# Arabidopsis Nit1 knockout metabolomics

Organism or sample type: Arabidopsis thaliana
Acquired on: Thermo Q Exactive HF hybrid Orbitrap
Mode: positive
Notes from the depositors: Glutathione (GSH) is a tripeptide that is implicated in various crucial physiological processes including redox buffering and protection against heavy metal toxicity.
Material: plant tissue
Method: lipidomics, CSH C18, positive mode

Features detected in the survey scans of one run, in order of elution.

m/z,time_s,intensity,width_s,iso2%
198.6469,280,4.6e6,3,-
198.8975,280,2.2e6,3,-
864.6570,280,1.2e6,3,-
137.3726,280,1.1e6,2,-
184.6289,280,8.2e5,3,-
141.0005,280,3.9e6,22,-
160.0230,280,7.5e5,3,-
743.4845,281,1.7e6,3,-
720.5450,281,7.3e5,4,-
815.5072,281,7.0e5,4,-
536.5049,281,5.1e5,2,-
186.1353,281,8.6e5,3,-
179.1386,281,7.3e5,3,-
214.0996,281,7.0e5,3,-
350.2546,281,6.5e5,3,-
718.5385,282,5.1e6,3,-
747.5629,282,1.8e6,3,-
852.6110,282,8.5e5,3,-
780.5547,282,9.9e5,5,-
677.6025,282,6.1e5,5,-
698.5001,283,4.4e6,2,11
920.6309,283,2.2e6,3,16
919.5596,283,9.6e5,2,-
769.5002,283,8.4e5,4,-
874.6397,283,5.7e5,2,-
736.4908,283,1.8e6,3,-
178.6236,284,5.0e6,3,-
573.4876,284,3.8e6,3,-
178.6286,284,3.2e6,3,-
178.8743,284,2.1e6,3,-
178.8793,284,1.4e6,3,-
944.6471,284,6.7e5,2,-
864.6199,284,1.1e6,2,-
728.5239,285,3.7e6,3,12
397.3470,285,5.8e5,2,-
185.1274,285,3.4e6,3,-
185.1327,285,2.1e6,3,-
599.5029,285,2.1e6,2,-
185.3782,285,1.7e6,2,-
578.5218,285,1.2e6,4,-
706.5383,285,1.1e6,3,-
185.3835,285,1.0e6,3,-
304.2125,285,8.4e5,4,-
860.6025,285,7.5e5,3,-
755.5423,285,5.5e5,4,-
569.4359,286,2.8e6,3,-
854.5755,286,1.4e6,4,-
216.0948,286,9.8e5,14,-
989.6185,287,1.3e6,3,24
704.5225,287,1.2e6,3,-
837.5497,287,9.1e5,4,-
281.1653,287,6.3e5,12,-
762.5045,287,3.9e6,3,-
236.1678,287,1.8e6,12,-
641.5144,287,1.3e6,3,-
461.3629,287,8.6e5,4,-
761.5179,287,7.0e5,3,-
478.3897,287,6.1e5,7,-
882.6156,287,5.3e5,3,-
426.8055,287,5.1e5,4,-
903.5643,288,2.4e6,2,17
760.5944,288,2.2e6,3,14
923.5162,288,2.2e6,3,42
799.5341,288,1.8e6,4,18
937.5877,288,1.3e6,3,16
838.5571,288,1.1e6,2,-
887.5707,288,9.4e5,2,-
712.4927,288,6.7e5,9,-
689.4964,288,6.3e5,4,-
946.6475,288,5.7e5,3,-
247.1668,288,5.0e5,10,-
788.5375,288,2.9e6,3,-
773.5183,288,1.7e6,3,-
909.5379,288,1.5e6,3,-
910.5415,288,1.5e6,2,-
131.1625,288,1.3e6,10,-
395.3676,288,9.4e5,4,-
892.6073,288,7.9e5,3,-
769.4895,288,7.0e5,4,-
797.5189,288,5.7e5,4,-
258.0979,288,5.2e5,11,-
603.5004,289,6.2e5,3,-
242.1209,289,5.6e5,12,-
156.1133,289,8.2e5,12,-
324.2173,289,2.9e6,10,-
603.5353,289,1.1e6,3,-
769.5668,289,9.5e5,3,-
774.5221,289,9.5e5,3,-
880.5927,289,7.6e5,4,-
695.4637,289,6.9e5,5,-
436.3426,289,6.8e5,10,-
864.5880,290,3.8e6,3,17
905.5073,290,3.7e6,3,40
722.5553,290,2.6e6,3,12
301.1410,290,1.3e6,9,-
366.2642,290,1.1e6,12,-
724.4897,290,6.7e5,3,-
350.2545,290,6.6e5,12,-
692.5149,290,5.9e5,5,-
538.5197,290,5.2e5,3,-
